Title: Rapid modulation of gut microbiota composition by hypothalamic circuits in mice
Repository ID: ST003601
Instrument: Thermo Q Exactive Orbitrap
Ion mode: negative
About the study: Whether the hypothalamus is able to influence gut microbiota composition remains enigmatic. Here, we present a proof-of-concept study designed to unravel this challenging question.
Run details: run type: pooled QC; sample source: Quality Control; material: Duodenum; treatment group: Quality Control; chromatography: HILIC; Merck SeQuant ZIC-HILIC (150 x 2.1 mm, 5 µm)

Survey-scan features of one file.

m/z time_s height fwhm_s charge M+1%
256.059 450 2.4e5 13 - -
140.987 450 2.2e5 36 - -
213.008 450 1.4e5 13 - -
338.972 450 1.1e5 20 - -
130.052 450 1.0e5 52 - -
82.947 450 7.6e4 72 - -
137.037 450 7.4e4 59 - -
124.016 450 6.3e4 46 - -
126.021 450 5.9e4 72 - -
244.985 450 4.7e4 42 - -
122.977 450 4.6e4 13 - -
73.971 450 3.2e4 39 - -
339.200 450 2.6e4 23 - -
146.029 454 6.0e5 75 - -
71.014 454 5.6e5 20 - -
325.107 454 4.3e5 13 - -
225.008 454 4.0e5 13 - -
210.984 454 2.8e5 68 - -
160.045 454 1.5e5 46 - -
96.010 454 1.4e5 62 - -
277.065 454 1.3e5 23 - -
100.005 454 1.0e5 59 - -
155.875 454 9.9e4 36 - -
337.041 454 9.2e4 23 - -
674.325 454 9.1e4 13 - -
354.921 454 7.8e4 43 - -
156.006 454 7.5e4 59 - -
103.005 454 7.3e4 65 - -
161.047 454 7.2e4 36 - -
172.027 454 6.9e4 46 - -
63.993 454 6.9e4 52 - -
125.000 454 6.7e4 26 - -
165.032 454 6.5e4 62 - -
326.208 454 5.2e4 13 - -
172.099 454 5.0e4 39 - -
182.047 454 4.9e4 43 - -
303.084 454 3.7e4 20 - -
163.909 454 3.4e4 13 - -
180.034 457 6.1e5 13 - -
136.864 457 5.4e5 36 - -
187.039 457 3.2e5 10 - -
82.972 457 3.0e5 36 - -
230.998 457 2.8e5 75 - -
83.026 457 2.3e5 65 - -
169.052 457 2.2e5 49 - -
214.057 457 2.1e5 10 - -
90.980 457 2.1e5 43 - -
254.002 457 1.4e5 43 - -
73.030 457 1.2e5 65 - -
254.004 457 1.0e5 16 - -
138.021 457 9.8e4 65 - -
138.861 457 9.1e4 36 - -
279.233 457 8.4e4 88 - -
319.967 457 7.5e4 26 - -
84.010 457 7.3e4 56 - -
69.009 457 5.8e4 46 - -
187.099 457 5.5e4 42 - -
91.022 457 5.0e4 55 - -
107.995 457 4.5e4 33 - -
295.031 457 4.3e4 16 - -
272.025 457 4.3e4 16 - -
162.895 457 4.0e4 36 - -
347.026 457 3.8e4 13 - -
122.001 457 3.6e4 36 - -
146.019 457 3.6e4 36 - -
498.289 460 1.8e5 23 1 26
227.009 460 1.5e5 23 - -
168.982 460 8.3e4 59 - -
322.957 460 7.8e4 43 - -
187.862 460 7.3e4 13 - -
255.012 460 6.7e4 43 - -
660.343 463 4.8e5 10 - -
208.986 463 4.5e5 46 - -
192.035 463 3.1e5 23 - -
90.996 463 1.3e5 29 - -
121.031 463 9.3e4 36 - -
139.005 463 6.5e4 39 - -
154.016 463 5.3e4 42 - -
87.009 467 5.6e5 13 - -
174.962 467 3.2e5 13 - -
690.319 467 2.6e5 13 - -
239.078 467 1.9e5 13 - -
261.128 467 1.8e5 19 - -
349.042 467 1.3e5 13 - -
91.991 467 1.3e5 26 - -
91.015 467 1.0e5 59 - -
91.018 467 7.7e4 72 - -
102.021 467 3.8e4 36 - -
243.062 470 6.7e5 13 - -
571.289 470 6.3e5 16 - -
304.965 470 5.0e5 13 - -
184.959 470 2.9e5 13 - -
276.036 470 2.4e5 26 - -
336.929 470 2.2e5 16 - -
338.926 470 2.2e5 16 - -
113.026 470 2.0e5 23 - -
355.009 470 2.0e5 16 - -
273.020 470 1.8e5 29 - -
207.052 470 1.6e5 23 - -
279.036 470 1.5e5 26 - -
